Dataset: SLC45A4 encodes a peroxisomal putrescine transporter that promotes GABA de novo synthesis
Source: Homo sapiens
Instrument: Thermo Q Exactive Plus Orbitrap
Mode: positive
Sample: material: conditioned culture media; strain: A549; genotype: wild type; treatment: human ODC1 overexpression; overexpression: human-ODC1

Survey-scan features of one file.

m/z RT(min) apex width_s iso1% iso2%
419.315 9.59 8.2e4 45 - -
220.916 9.59 5.5e4 11 - -
227.128 9.59 5.1e4 84 - -
188.092 9.59 4.8e4 102 - -
97.065 9.59 4.5e4 18 - -
262.165 9.59 4.2e4 17 - -
144.066 9.59 4.2e4 37 - -
326.196 9.59 4.1e4 11 - -
95.024 9.59 3.9e4 30 - -
392.264 9.60 1.4e5 30 - -
297.217 9.60 1.1e5 87 - -
399.250 9.60 8.2e4 41 - -
259.154 9.60 8.1e4 51 - -
442.147 9.60 6.4e4 7 - -
126.066 9.60 6.2e4 151 - -
256.263 9.60 5.0e4 36 - -
191.091 9.60 4.7e4 121 - -
180.087 9.60 4.6e4 81 - -
380.254 9.60 4.6e4 30 - -
272.258 9.60 4.6e4 7 - -
203.092 9.60 4.5e4 51 - -
185.081 9.60 4.5e4 29 - -
680.442 9.60 4.2e4 23 - -
206.067 9.60 6.3e4 77 - -
131.056 9.60 5.1e4 82 - -
182.081 9.60 4.1e4 21 - -
206.139 9.61 1.0e5 709 - -
228.123 9.61 4.5e4 16 - -
184.097 9.61 4.5e4 18 - -
183.051 9.62 1.2e5 33 - -
206.102 9.62 5.1e4 34 - -
126.055 9.62 4.0e4 14 - -
109.102 9.62 4.0e4 4 - -
198.185 9.63 4.7e4 64 - -
230.139 9.63 4.9e4 59 - -
168.066 9.63 4.0e4 14 - -
238.180 9.64 6.9e4 380 - -
164.092 9.64 5.3e4 150 - -
213.087 9.64 5.2e4 8 - -
159.113 9.64 5.0e4 234 - -
298.101 9.64 2.0e5 8 - -
249.073 9.64 1.3e5 19 - -
231.098 9.64 7.1e4 7 - -
231.084 9.64 4.0e4 3 - -
584.356 9.64 4.0e4 7 - -
287.110 9.65 4.2e4 6 - -
131.082 9.65 4.1e4 55 - -
207.123 9.65 3.8e4 40 - -
328.212 9.66 4.9e4 80 - -
85.040 9.66 4.7e4 89 - -
173.129 9.66 4.2e4 50 - -
203.068 9.66 1.9e5 55 - -
243.064 9.66 5.5e4 52 - -
253.079 9.66 5.2e4 6 - -
82.053 9.67 3.8e4 3 - -
201.037 9.68 6.3e4 13 - -
114.066 9.68 4.4e4 26 - -
178.072 9.68 4.3e4 7 - -
115.095 9.68 3.9e4 17 - -
268.175 9.69 4.1e4 20 - -
175.108 9.69 4.0e4 15 - -
162.076 9.69 1.3e5 51 - -
203.151 9.69 3.9e4 9 - -
113.046 9.70 9.7e4 90 - -
271.079 9.70 5.4e4 61 - -
344.207 9.70 4.4e4 17 - -
302.269 9.70 4.2e4 21 - -
200.201 9.70 3.9e4 5 - -
222.149 9.70 3.9e4 14 - -
106.050 9.72 4.7e4 37 - -
183.076 9.73 5.1e4 43 - -
259.115 9.73 4.1e4 25 - -
209.078 9.75 4.4e4 51 - -
279.074 9.75 3.9e4 4 - -
274.959 9.75 4.5e4 13 - -
302.196 9.76 3.8e4 7 - -
157.080 9.76 6.7e4 96 - -
267.120 9.76 4.2e4 37 - -
481.317 9.76 4.2e4 15 - -
460.276 9.76 3.9e4 15 - -
244.227 9.77 3.9e4 22 - -
318.264 9.78 4.1e4 20 - -
393.298 9.78 5.8e4 215 - -
309.217 9.78 4.2e4 20 - -
226.034 9.79 7.7e4 61 - -
200.237 9.79 4.7e4 223 - -
84.056 9.79 3.9e4 23 - -
327.141 9.82 1.5e5 64 - -
239.089 9.82 8.0e4 352 - -
301.056 9.82 4.1e4 12 - -
337.105 9.83 2.0e5 339 - -
194.147 9.83 4.7e4 402 - -
170.137 9.84 5.8e4 543 - -
200.201 9.84 3.8e4 44 - -
214.984 9.85 4.4e4 44 - -
160.062 9.86 4.3e4 82 - -
203.934 9.88 4.9e4 60 - -
162.907 9.90 2.1e5 60 - -
338.108 9.90 4.8e4 59 - -
392.287 9.91 4.0e4 10 - -
261.110 9.91 2.2e5 345 - -
365.136 9.91 2.0e5 208 - -
385.210 9.91 3.8e4 22 - -
208.935 9.93 4.3e4 55 - -
184.889 9.94 5.2e4 58 - -
245.099 9.98 3.8e4 3 - -
366.139 10.01 4.9e4 58 - -
240.131 10.01 4.2e4 24 - -
133.983 10.01 3.9e4 46 - -
230.989 10.02 1.1e5 62 - -
233.078 10.02 8.8e4 230 - -
172.058 10.02 6.5e4 208 - -
158.096 10.02 4.1e4 16 - -
299.110 10.02 1.2e5 194 - -
107.967 10.02 7.5e4 61 - -
160.097 10.02 3.9e4 12 - -
540.330 10.03 4.0e4 3 - -
268.175 10.04 3.9e4 14 - -
249.050 10.08 1.4e5 110 - -
232.023 10.09 7.4e4 72 - -
220.044 10.09 4.1e4 53 - -
259.105 10.09 3.9e4 19 - -
263.013 10.10 1.0e5 34 - -
389.257 10.10 4.7e4 207 - -
301.056 10.10 4.5e4 46 - -
380.254 10.10 3.8e4 9 - -
402.117 10.10 3.8e4 52 - -
186.995 10.10 4.3e4 52 - -
317.208 10.11 3.9e4 7 - -
163.983 10.11 4.6e4 50 - -
481.317 10.11 4.2e4 28 - -
540.330 10.11 3.9e4 6 - -
584.356 10.12 5.0e4 3 - -
460.276 10.13 4.0e4 15 - -
105.043 10.16 4.5e4 58 - -
195.155 10.17 1.5e5 27 - -
241.049 10.17 3.9e4 4 - -
460.276 10.22 3.9e4 8 - -
240.180 10.22 3.9e4 19 - -
247.034 10.25 9.8e4 69 - -
354.264 10.28 4.7e4 123 - -
182.139 10.35 4.3e4 54 - -
268.175 10.36 4.2e4 31 - -
222.005 10.37 4.9e4 66 - -
584.356 10.38 4.6e4 16 - -
254.005 10.39 1.7e5 64 - -
224.164 10.39 5.4e4 14 - -
182.978 10.40 1.8e5 58 - -
244.227 10.40 4.0e4 14 - -
564.359 10.41 3.9e4 17 - -
584.356 10.47 3.9e4 5 - -
269.016 10.47 1.3e5 63 - -
264.060 10.47 7.5e4 120 - -
179.128 10.48 3.9e4 4 - -
222.149 10.56 3.9e4 12 - -
198.185 10.56 3.8e4 12 - -
173.129 10.60 3.8e4 20 - -
206.129 10.61 4.2e4 17 - -
151.087 10.62 3.8e4 10 - -
157.083 10.63 4.8e4 72 - -
240.180 10.64 4.7e4 44 - -
230.139 10.64 4.3e4 41 - -
256.263 10.64 4.2e4 4 - -
132.066 10.65 4.4e4 20 - -
158.097 10.65 4.2e4 35 - -
481.317 10.66 5.3e4 26 - -
213.160 10.66 4.5e4 139 - -
301.088 10.67 5.9e4 19 - -
386.238 10.67 4.4e4 163 - -
460.276 10.67 4.4e4 28 - -
392.287 10.67 4.3e4 16 - -
302.196 10.67 4.2e4 36 - -
222.170 10.67 4.5e4 13 - -
309.217 10.68 3.9e4 18 - -
404.249 10.68 4.3e4 14 - -
179.128 10.68 4.1e4 4 - -
401.207 10.69 1.2e5 175 - -
279.074 10.70 4.1e4 2 - -
198.113 10.70 4.1e4 4 - -
282.118 10.71 4.6e4 326 - -
177.038 10.71 4.2e4 57 - -
181.218 10.71 1.0e5 3 - -
340.144 10.71 4.7e4 24 - -
372.259 10.71 4.2e4 10 - -
650.396 10.71 4.2e4 18 - -
219.095 10.72 6.4e4 29 - -
370.244 10.72 4.7e4 3 - -
226.165 10.72 4.1e4 11 - -
175.001 10.72 3.9e4 11 - -
181.061 10.72 1.1e5 7 - -
157.170 10.72 5.0e4 140 - -
355.233 10.72 4.8e4 73 - -
247.227 10.72 4.8e4 205 - -
85.040 10.72 4.3e4 18 - -
240.131 10.72 4.2e4 5 - -
328.212 10.72 4.1e4 3 - -
268.176 10.72 4.0e4 11 - -
399.178 10.73 7.5e4 104 - -
198.185 10.73 4.1e4 18 - -
120.102 10.73 4.0e4 6 - -
203.223 10.73 4.6e4 10 - -
224.186 10.74 5.4e4 352 - -
318.264 10.74 3.9e4 4 - -
183.143 10.75 1.9e5 27 - -
164.112 10.75 1.4e5 27 - -
150.179 10.75 9.4e4 32 - -
310.222 10.76 4.2e4 12 - -
188.092 10.76 4.1e4 10 - -
197.101 10.76 1.1e5 27 - -
207.159 10.76 5.1e4 388 - -
94.066 10.79 4.2e4 4 - -
114.066 10.79 4.0e4 5 - -
150.125 10.80 2.1e5 33 - -
181.217 10.80 1.2e5 12 - -
176.117 10.80 6.3e4 25 - -
335.181 10.80 5.8e4 183 - -
179.132 10.80 4.2e4 19 - -
153.103 10.80 4.1e4 8 - -
150.113 10.80 4.1e4 8 - -
240.131 10.80 4.0e4 4 - -
158.097 10.80 3.8e4 4 - -
326.217 10.80 5.2e4 183 - -
392.287 10.80 4.4e4 17 - -
724.468 10.80 4.0e4 3 - -
112.087 10.82 8.9e4 34 - -
362.125 10.82 4.8e4 17 - -
383.253 10.82 6.8e4 19 - -
202.118 10.82 6.1e4 25 - -
185.111 10.82 4.4e4 16 - -
248.170 10.82 4.1e4 6 - -
133.112 10.83 6.0e4 26 - -
266.160 10.83 4.1e4 8 - -
151.087 10.83 3.9e4 2 - -
119.072 10.84 4.2e4 3 - -
143.082 10.84 3.9e4 4 - -
181.216 10.84 1.2e5 16 - -
148.110 10.84 5.8e4 24 - -
146.092 10.85 6.7e4 49 - -
115.123 10.85 4.8e4 77 - -
181.063 10.85 1.0e5 9 - -
149.117 10.85 4.0e4 5 - -
301.098 10.86 1.4e5 29 - -
131.111 10.86 1.1e5 30 - -
385.090 10.86 7.3e4 202 - -
252.171 10.86 6.0e4 153 - -
343.039 10.86 5.4e4 27 - -
293.116 10.86 5.3e4 22 - -
167.118 10.86 5.1e4 216 - -
460.276 10.86 4.6e4 2 - -
120.095 10.86 4.5e4 17 - -
323.080 10.86 8.5e4 27 - -
182.145 10.86 8.1e4 19 - -
177.108 10.86 6.3e4 30 - -
84.056 10.86 4.1e4 9 - -
198.113 10.86 4.0e4 4 - -
303.046 10.87 9.6e4 30 - -
361.271 10.87 9.1e4 17 - -
259.116 10.87 7.4e4 39 - -
129.114 10.87 6.1e4 31 - -
427.166 10.87 4.1e4 9 - -
130.159 10.88 1.2e5 401 - -
128.107 10.88 4.7e4 15 - -
225.196 10.88 4.1e4 8 - -
503.330 10.88 4.0e4 6 - -
203.092 10.88 3.9e4 7 - -
166.098 10.89 4.7e4 178 - -
157.050 10.89 4.5e4 97 - -
354.264 10.90 4.6e4 22 - -
318.264 10.90 4.6e4 17 - -
136.111 10.90 9.4e4 31 - -
252.189 10.90 4.5e4 105 - -
153.125 10.91 1.8e5 30 - -
460.276 10.91 4.2e4 27 - -
158.165 10.92 4.4e4 29 - -
206.129 10.92 4.3e4 35 - -
181.169 10.93 6.6e4 1 - -
650.396 10.93 4.2e4 9 - -
188.092 10.93 4.2e4 3 - -
131.101 10.93 4.2e4 5 - -
133.099 10.93 1.6e5 21 - -
584.356 10.93 6.0e4 6 - -
117.066 10.93 3.9e4 4 - -
372.259 10.93 3.8e4 12 - -
197.128 10.93 3.8e4 22 - -
227.128 10.94 4.0e4 16 - -
338.108 10.95 3.9e4 8 - -
203.091 10.95 3.8e4 3 - -
153.103 10.96 4.5e4 26 - -
207.123 10.96 3.9e4 21 - -
89.090 10.97 6.8e4 39 - -
244.165 10.97 4.8e4 8 - -
174.149 10.97 4.4e4 22 - -
268.175 10.97 4.1e4 27 - -
158.097 10.97 4.0e4 9 - -
564.359 10.97 4.3e4 28 - -
180.108 10.98 1.4e5 33 - -
174.128 10.98 4.8e4 3 - -
355.233 10.98 4.7e4 43 - -
157.083 10.98 4.2e4 14 - -
305.159 10.98 4.0e4 12 - -
256.154 10.98 4.3e4 21 - -
191.091 10.98 3.9e4 44 - -
404.249 10.98 3.9e4 5 - -
309.217 11.00 4.0e4 6 - -
181.170 11.01 8.0e4 289 - -
173.129 11.01 4.7e4 63 - -
366.139 11.01 4.8e4 17 - -
328.211 11.01 3.9e4 4 - -
160.062 11.02 4.0e4 24 - -
302.196 11.02 3.9e4 4 - -
181.062 11.03 7.6e4 15 - -
240.180 11.04 4.0e4 22 - -
84.056 11.05 4.2e4 27 - -
584.356 11.06 4.7e4 9 - -
310.222 11.08 4.2e4 51 - -
138.066 11.08 4.0e4 6 - -
481.317 11.09 4.6e4 8 - -
105.043 11.09 3.9e4 9 - -
196.097 11.09 4.3e4 25 - -
175.001 11.09 4.1e4 9 - -
97.065 11.09 3.8e4 14 - -
126.092 11.11 4.0e4 6 - -
222.170 11.13 3.9e4 9 - -
98.060 11.13 3.8e4 7 - -
389.257 11.15 4.8e4 18 - -
185.165 11.16 3.8e4 12 - -
174.149 11.17 4.2e4 11 - -
213.160 11.18 4.3e4 88 - -
121.102 11.19 9.2e4 36 - -
140.141 11.19 7.5e4 37 - -
160.097 11.19 4.5e4 64 - -
540.330 11.19 4.0e4 5 - -
127.123 11.19 3.9e4 6 - -
114.067 11.20 3.9e4 9 - -
138.129 11.22 2.0e5 39 - -
120.104 11.23 9.6e4 37 - -
318.264 11.24 4.2e4 26 - -
245.099 11.24 3.9e4 14 - -
121.124 11.24 2.1e5 39 - -
584.356 11.24 4.1e4 7 - -
85.040 11.24 3.9e4 23 - -
161.117 11.29 4.2e4 18 - -
328.212 11.31 4.2e4 32 - -
392.287 11.31 3.9e4 16 - -
257.933 11.33 4.0e4 3 - -
160.062 11.35 4.5e4 85 - -
114.066 11.36 3.8e4 11 - -
481.317 11.37 4.7e4 43 - -
123.112 11.37 4.4e4 29 - -
200.201 11.37 4.2e4 6 - -
460.276 11.39 4.5e4 25 - -
76.103 11.41 6.8e4 46 - -
650.396 11.42 4.0e4 7 - -
540.330 11.42 3.8e4 7 - -
112.076 11.42 4.0e4 25 - -
227.128 11.43 4.0e4 15 - -
91.114 11.44 4.1e4 30 - -
338.108 11.44 4.1e4 20 - -
188.092 11.44 4.0e4 20 - -
305.159 11.45 4.0e4 27 - -
148.116 11.46 1.2e5 25 - -
158.096 11.46 4.1e4 23 - -
392.288 11.46 4.1e4 27 - -
131.056 11.47 4.1e4 25 - -
385.209 11.47 4.0e4 2 - -
191.077 11.48 6.3e4 31 - -
198.185 11.49 4.4e4 86 - -
84.056 11.50 4.0e4 12 - -
143.082 11.50 3.8e4 12 - -
169.094 11.53 6.9e4 25 - -
214.984 11.53 4.0e4 22 - -
584.356 11.57 4.1e4 15 - -
98.061 11.61 4.1e4 34 - -
222.149 11.62 4.0e4 15 - -
318.264 11.62 3.9e4 19 - -
84.045 11.67 3.8e4 47 - -
244.227 11.67 3.8e4 4 - -
99.092 11.71 8.2e4 42 - -
94.066 11.71 4.2e4 3 - -
584.357 11.71 4.0e4 5 - -
240.131 11.75 4.1e4 31 - -
564.359 11.75 4.1e4 44 - -
305.159 11.81 4.2e4 22 - -
112.076 11.87 3.8e4 34 - -
278.211 11.89 4.0e4 43 - -
402.117 11.90 4.0e4 36 - -
191.091 11.93 3.9e4 22 - -
366.139 11.95 4.4e4 80 - -
256.154 11.95 4.4e4 9 - -
650.395 11.96 3.9e4 10 - -
151.087 11.97 4.2e4 15 - -
167.107 11.97 4.0e4 8 - -
200.005 12.00 4.8e4 113 - -
206.129 12.00 3.9e4 42 - -
198.113 12.01 4.1e4 41 - -
184.073 12.04 8.4e4 53 - -
207.123 12.04 4.1e4 14 - -
186.995 12.05 4.0e4 14 - -
207.018 12.06 3.9e4 4 - -
139.988 12.08 6.6e4 153 - -
